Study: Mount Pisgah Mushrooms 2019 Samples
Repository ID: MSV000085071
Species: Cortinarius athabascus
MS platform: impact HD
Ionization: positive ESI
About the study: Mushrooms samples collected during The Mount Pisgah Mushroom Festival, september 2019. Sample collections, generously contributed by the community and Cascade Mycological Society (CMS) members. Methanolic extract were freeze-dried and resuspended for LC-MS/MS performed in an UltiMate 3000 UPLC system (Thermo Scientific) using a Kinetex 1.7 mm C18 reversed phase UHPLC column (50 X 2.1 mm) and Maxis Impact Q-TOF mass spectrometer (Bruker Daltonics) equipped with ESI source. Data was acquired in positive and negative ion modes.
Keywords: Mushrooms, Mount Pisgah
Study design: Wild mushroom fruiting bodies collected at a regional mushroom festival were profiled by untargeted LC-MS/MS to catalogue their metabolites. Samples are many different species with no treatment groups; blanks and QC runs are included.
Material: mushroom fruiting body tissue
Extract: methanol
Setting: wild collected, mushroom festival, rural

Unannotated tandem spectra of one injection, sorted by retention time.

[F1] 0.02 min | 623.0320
331.9427 : 9, 351.9497 : 7, 353.9485 : 4, 393.9634 : 17, 413.9706 : 10, 415.9644 : 10, 455.9832 : 16, 475.9886 : 18, 477.9854 : 32, 478.9849 : 5, 540.0048 : 81, 541.0084 : 7, 558.0170 : 27, 623.0323 : 100

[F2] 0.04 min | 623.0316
289.9319 : 5, 329.9496 : 4, 331.9448 : 8, 351.9509 : 8, 353.9468 : 5, 373.9544 : 5, 393.9648 : 18, 413.9704 : 13, 415.9666 : 11, 455.9838 : 14, 457.9810 : 7, 475.9909 : 21, 477.9839 : 38, 540.0034 : 90, 541.0054 : 9, 558.0144 : 27, 623.0316 : 100

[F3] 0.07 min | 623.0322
269.9243 : 4, 289.9322 : 5, 291.9267 : 5, 331.9431 : 11, 351.9515 : 8, 352.9366 : 4, 393.9625 : 15, 413.9702 : 10, 415.9655 : 11, 455.9827 : 16, 457.9800 : 5, 475.9899 : 18, 477.9850 : 37, 478.9841 : 5, 540.0034 : 89, 541.0084 : 10, 558.0146 : 26, 623.0312 : 100

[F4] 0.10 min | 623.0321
125.9672 : 5, 289.9292 : 5, 291.9264 : 4, 331.9442 : 11, 351.9511 : 5, 393.9629 : 21, 413.9687 : 12, 415.9648 : 11, 455.9822 : 18, 457.9794 : 7, 475.9896 : 22, 477.9861 : 32, 540.0042 : 91, 541.0038 : 10, 558.0162 : 34, 623.0325 : 100

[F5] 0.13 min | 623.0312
125.9671 : 4, 269.9231 : 4, 287.9336 : 4, 289.9316 : 5, 291.9258 : 5, 331.9436 : 9, 351.9498 : 8, 393.9646 : 20, 413.9712 : 11, 415.9657 : 13, 455.9817 : 21, 457.9775 : 5, 475.9900 : 18, 477.9848 : 32, 478.9850 : 4, 540.0040 : 91, 541.0035 : 10, 558.0131 : 28, 623.0313 : 100

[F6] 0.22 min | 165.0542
68.0189 : 12, 69.0022 : 20, 80.0191 : 64, 81.0241 : 8, 82.0351 : 44, 83.0186 : 7, 83.0351 : 8, 84.0146 : 5, 84.0509 : 7, 84.9282 : 24, 85.0198 : 5, 86.0305 : 15, 92.0226 : 6, 93.0268 : 9, 95.0321 : 24, 99.0154 : 6, 102.0275 : 48, 102.9412 : 6, 103.0267 : 11, 105.0167 : 5, 110.0323 : 39, 120.0550 : 6, 121.0506 : 5, 128.0459 : 33, 138.9395 : 7, 146.0582 : 100, 147.0629 : 5, 156.9504 : 10

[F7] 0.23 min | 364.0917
94.9021 : 10, 100.9852 : 6, 104.0784 : 7, 147.0396 : 6, 195.9612 : 21, 203.0341 : 17, 206.8669 : 6, 212.8321 : 6, 236.1319 : 22, 278.9639 : 6, 364.0910 : 100

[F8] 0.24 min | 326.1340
72.9983 : 5, 84.9981 : 3, 90.0241 : 4, 94.0349 : 4, 110.0331 : 5, 112.0515 : 3, 132.0424 : 4, 140.0465 : 11, 158.0588 : 12, 176.0715 : 43, 194.0843 : 100, 195.0869 : 7, 326.1335 : 11

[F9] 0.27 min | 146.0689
69.0017 : 23, 84.0496 : 3, 86.0300 : 100, 87.0144 : 33, 87.0330 : 5, 88.0210 : 6, 111.0281 : 12, 128.0572 : 6, 146.0688 : 22

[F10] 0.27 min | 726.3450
212.8335 : 4, 230.8692 : 2, 232.8855 : 1, 248.8809 : 12, 250.8796 : 3, 381.0705 : 7, 382.0739 : 1, 432.2422 : 36, 433.2460 : 10, 434.2478 : 1, 564.2894 : 5, 565.2935 : 2, 726.3442 : 100

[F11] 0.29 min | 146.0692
69.0023 : 11, 83.0296 : 5, 84.0513 : 7, 86.0307 : 100, 87.0145 : 49, 87.0339 : 7, 111.0288 : 6, 128.0553 : 6, 146.0688 : 15

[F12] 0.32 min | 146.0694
69.0014 : 12, 83.0293 : 4, 84.0522 : 3, 86.0303 : 100, 87.0150 : 47, 111.0283 : 11, 113.0030 : 5, 128.0567 : 5, 146.0692 : 22

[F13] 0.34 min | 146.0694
69.0022 : 11, 83.0308 : 5, 86.0307 : 100, 87.0148 : 47, 111.0287 : 10, 128.0560 : 3, 146.0693 : 17

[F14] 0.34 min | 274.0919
70.0334 : 20, 72.0501 : 10, 84.0517 : 7, 98.0332 : 7, 102.0267 : 5, 103.0106 : 7, 110.0436 : 4, 111.0281 : 4, 112.0604 : 11, 116.0445 : 26, 128.0543 : 4, 130.0738 : 7, 134.0348 : 7, 140.0108 : 19, 142.0739 : 6, 146.0701 : 5, 152.0482 : 4, 158.0248 : 7, 158.0694 : 16, 162.0551 : 7, 166.0668 : 9, 167.0630 : 7, 175.0986 : 44, 187.0176 : 100, 188.0199 : 5, 189.0173 : 7, 198.0919 : 7, 215.1229 : 11, 229.1254 : 7, 230.1263 : 6, 254.0878 : 31, 255.0862 : 5, 255.1297 : 6, 257.1467 : 7, 272.1597 : 5, 274.0930 : 18

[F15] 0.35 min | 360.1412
69.0019 : 6, 72.0480 : 3, 81.0032 : 10, 84.9986 : 100, 86.0019 : 5, 86.0673 : 3, 87.0147 : 4, 91.0099 : 6, 97.0001 : 37, 99.0157 : 7, 103.0120 : 4, 109.0019 : 22, 112.0246 : 7, 114.0285 : 5, 115.0125 : 10, 118.0605 : 3, 127.0140 : 70, 128.0175 : 4, 145.0262 : 97, 146.0291 : 7, 146.0690 : 6, 163.0383 : 28, 166.0660 : 5, 180.0657 : 3, 236.1333 : 19

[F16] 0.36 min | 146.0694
69.0017 : 14, 70.0331 : 3, 83.0304 : 4, 86.0305 : 100, 87.0148 : 47, 88.0180 : 4, 111.0282 : 8, 128.0578 : 3, 146.0697 : 18

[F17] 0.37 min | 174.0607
68.0175 : 6, 70.0330 : 10, 71.0289 : 19, 72.0501 : 5, 82.0347 : 9, 86.0304 : 15, 87.0145 : 24, 94.9954 : 4, 96.0159 : 21, 110.0336 : 54, 111.0336 : 3, 114.0289 : 100, 115.0321 : 5, 126.0317 : 4, 128.0454 : 21, 128.0826 : 6, 147.0434 : 8, 154.0272 : 8, 157.0164 : 8

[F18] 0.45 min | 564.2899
172.0767 : 2, 259.1297 : 1, 414.2322 : 1, 432.2438 : 27, 433.2475 : 7, 434.2505 : 1, 546.2791 : 2, 564.2902 : 100

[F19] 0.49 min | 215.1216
70.0333 : 31, 72.0492 : 52, 116.0447 : 100, 117.0484 : 4, 135.0320 : 5, 153.0446 : 5, 181.0403 : 4

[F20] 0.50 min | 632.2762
84.9989 : 5, 87.0146 : 41, 97.0002 : 11, 99.0160 : 4, 111.0176 : 20, 120.0556 : 9, 129.0298 : 26, 130.0334 : 3, 147.0427 : 20, 158.0599 : 5, 166.0649 : 9, 176.0715 : 12, 194.0839 : 100, 195.0870 : 9, 288.0951 : 3, 340.1502 : 26, 341.1549 : 5, 486.2137 : 18, 487.2191 : 4, 632.2766 : 29

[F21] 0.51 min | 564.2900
172.0767 : 1, 259.1301 : 1, 414.2328 : 1, 432.2439 : 26, 433.2473 : 8, 434.2501 : 1, 546.2792 : 2, 564.2899 : 100

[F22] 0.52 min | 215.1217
70.0333 : 33, 72.0493 : 71, 116.0447 : 100, 135.0312 : 3, 153.0436 : 4, 181.0406 : 5

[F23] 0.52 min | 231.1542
69.0384 : 4, 70.0336 : 29, 72.0493 : 61, 74.0286 : 12, 84.0155 : 4, 84.0514 : 7, 84.9988 : 100, 86.0016 : 4, 86.0668 : 92, 87.0691 : 6, 108.0426 : 3, 112.0493 : 24, 114.0291 : 4, 116.0448 : 75, 122.0593 : 6, 132.0761 : 7, 137.0827 : 5, 138.0911 : 3, 144.0771 : 9, 151.1018 : 10, 158.0619 : 11, 159.0672 : 6, 165.1180 : 4, 170.0772 : 5, 171.0741 : 4, 172.0772 : 27, 173.0612 : 6, 185.0875 : 4, 186.0949 : 6, 187.0759 : 7, 187.1037 : 8, 201.0976 : 7, 211.0700 : 5, 211.1318 : 3, 212.1001 : 4, 229.1310 : 19

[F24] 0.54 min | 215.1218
70.0334 : 35, 72.0494 : 43, 86.0672 : 5, 95.0326 : 4, 116.0445 : 100, 117.0477 : 4, 135.0312 : 4, 153.0446 : 4, 182.0251 : 3

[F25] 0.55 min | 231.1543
69.0378 : 6, 70.0331 : 28, 72.0494 : 57, 74.0272 : 8, 84.0513 : 5, 84.9987 : 100, 86.0669 : 84, 87.0699 : 4, 112.0491 : 17, 116.0449 : 53, 121.0492 : 4, 132.0765 : 9, 144.0788 : 10, 158.0625 : 12, 171.0802 : 5, 172.0775 : 14, 173.0619 : 8, 185.0866 : 7, 186.0556 : 5, 186.0944 : 4, 187.0730 : 5, 187.1056 : 5, 211.0702 : 10, 211.1325 : 3, 229.0800 : 9, 229.1294 : 12

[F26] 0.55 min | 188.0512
86.0666 : 3, 91.0254 : 16, 115.0279 : 36, 116.0274 : 3, 117.0321 : 18, 118.0392 : 100, 119.0420 : 5, 142.0415 : 25, 143.0496 : 70, 144.0572 : 27, 146.0373 : 29, 155.0377 : 4, 170.0393 : 9

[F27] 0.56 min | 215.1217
70.0335 : 39, 72.0492 : 34, 86.0657 : 4, 95.0304 : 4, 116.0447 : 100, 135.0306 : 7, 137.0479 : 3, 153.0441 : 5, 165.0441 : 4, 181.0393 : 3, 182.0254 : 7

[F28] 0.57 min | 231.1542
69.0383 : 4, 70.0339 : 40, 72.0495 : 48, 74.0295 : 15, 84.0504 : 9, 84.9986 : 96, 86.0032 : 3, 86.0670 : 100, 98.0308 : 3, 112.0491 : 9, 116.0446 : 81, 117.0471 : 3, 118.0429 : 3, 132.0783 : 7, 144.0427 : 3, 144.0776 : 6, 155.0401 : 3, 157.0528 : 3, 158.0623 : 11, 159.0668 : 4, 170.0742 : 5, 171.0830 : 3, 172.0810 : 9, 173.0614 : 8, 185.0873 : 4, 186.0954 : 5, 187.1026 : 7, 211.0695 : 14, 212.0731 : 4, 212.0991 : 3, 229.0813 : 13, 229.1313 : 8

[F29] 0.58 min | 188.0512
86.0675 : 8, 91.0251 : 21, 115.0283 : 29, 116.0343 : 7, 117.0319 : 15, 118.0394 : 100, 119.0434 : 5, 142.0412 : 23, 143.0495 : 67, 144.0564 : 25, 145.0522 : 4, 146.0368 : 27, 155.0382 : 5, 170.0388 : 9, 173.0854 : 3

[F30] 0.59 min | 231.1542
69.0380 : 6, 70.0335 : 39, 72.0492 : 45, 74.0287 : 12, 84.0502 : 4, 84.9986 : 100, 86.0028 : 7, 86.0668 : 86, 87.0700 : 5, 116.0448 : 69, 132.0774 : 9, 144.0791 : 9, 158.0621 : 10, 159.0677 : 3, 170.0759 : 3, 172.0784 : 6, 173.0603 : 5, 183.0721 : 4, 185.0869 : 5, 186.0950 : 5, 187.1040 : 5, 211.0694 : 21, 212.0718 : 3, 229.0813 : 13, 229.1287 : 8

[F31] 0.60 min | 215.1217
70.0339 : 38, 72.0497 : 31, 81.0032 : 3, 86.0677 : 5, 107.0346 : 3, 109.0014 : 3, 116.0448 : 100, 122.0607 : 4, 135.0308 : 5, 137.0477 : 4, 137.0840 : 3, 151.1011 : 4, 153.0447 : 5, 154.0288 : 4, 165.0451 : 6, 167.0970 : 4, 182.0242 : 8, 183.0574 : 3

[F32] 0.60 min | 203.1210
86.0669 : 20, 91.0252 : 11, 115.0281 : 22, 117.0326 : 15, 118.0396 : 100, 119.0424 : 4, 130.0406 : 16, 132.0563 : 26, 132.0766 : 5, 142.0419 : 19, 143.0496 : 38, 144.0574 : 33, 146.0370 : 75, 147.0400 : 4, 155.0401 : 4, 159.0705 : 12, 170.0397 : 18, 188.0514 : 10

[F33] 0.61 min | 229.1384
69.0371 : 7, 70.0335 : 37, 72.0487 : 29, 84.0149 : 8, 84.9986 : 37, 86.0665 : 91, 87.0705 : 3, 110.0432 : 4, 116.0445 : 100, 149.0474 : 3, 158.0622 : 8, 185.0873 : 4, 192.1201 : 3, 210.1312 : 4, 211.0687 : 26, 212.1015 : 3

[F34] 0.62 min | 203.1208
86.0667 : 14, 91.0250 : 7, 115.0283 : 22, 117.0322 : 14, 118.0395 : 100, 119.0412 : 4, 130.0407 : 17, 132.0564 : 30, 142.0421 : 21, 143.0495 : 39, 144.0573 : 35, 145.0604 : 3, 146.0372 : 72, 147.0402 : 5, 155.0375 : 5, 159.0698 : 15, 170.0392 : 15, 188.0508 : 11

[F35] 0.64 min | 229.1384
69.0374 : 7, 70.0335 : 46, 72.0486 : 18, 84.0147 : 5, 84.9987 : 47, 86.0668 : 71, 116.0448 : 100, 117.0480 : 6, 144.0793 : 5, 158.0622 : 8, 173.0614 : 4, 185.0870 : 3, 211.0692 : 16

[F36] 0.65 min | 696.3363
432.2433 : 31, 433.2470 : 8, 434.2483 : 1, 564.2903 : 6, 565.2925 : 2, 696.3351 : 100

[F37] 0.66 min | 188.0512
86.0673 : 5, 91.0251 : 20, 115.0283 : 32, 116.0322 : 6, 117.0327 : 15, 118.0392 : 100, 119.0419 : 5, 142.0416 : 19, 143.0494 : 64, 144.0562 : 23, 145.0569 : 5, 146.0368 : 31, 155.0378 : 4, 170.0388 : 10, 173.0874 : 6

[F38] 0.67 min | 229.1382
69.0379 : 4, 70.0334 : 34, 72.0494 : 19, 84.0511 : 4, 84.9985 : 39, 86.0669 : 68, 87.0698 : 4, 116.0446 : 100, 117.0466 : 4, 144.0786 : 6, 158.0632 : 4, 211.0704 : 13

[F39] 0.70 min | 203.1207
86.0668 : 12, 91.0252 : 8, 115.0282 : 21, 116.0345 : 3, 117.0328 : 15, 118.0392 : 100, 130.0408 : 16, 132.0568 : 25, 142.0416 : 22, 143.0495 : 39, 144.0575 : 35, 146.0372 : 83, 147.0410 : 4, 155.0381 : 5, 159.0696 : 13, 170.0395 : 14, 188.0513 : 11

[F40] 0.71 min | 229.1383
69.0378 : 5, 70.0334 : 33, 72.0489 : 17, 84.9986 : 48, 86.0668 : 67, 116.0445 : 100, 144.0789 : 4, 158.0620 : 3, 173.0605 : 4, 211.0689 : 9
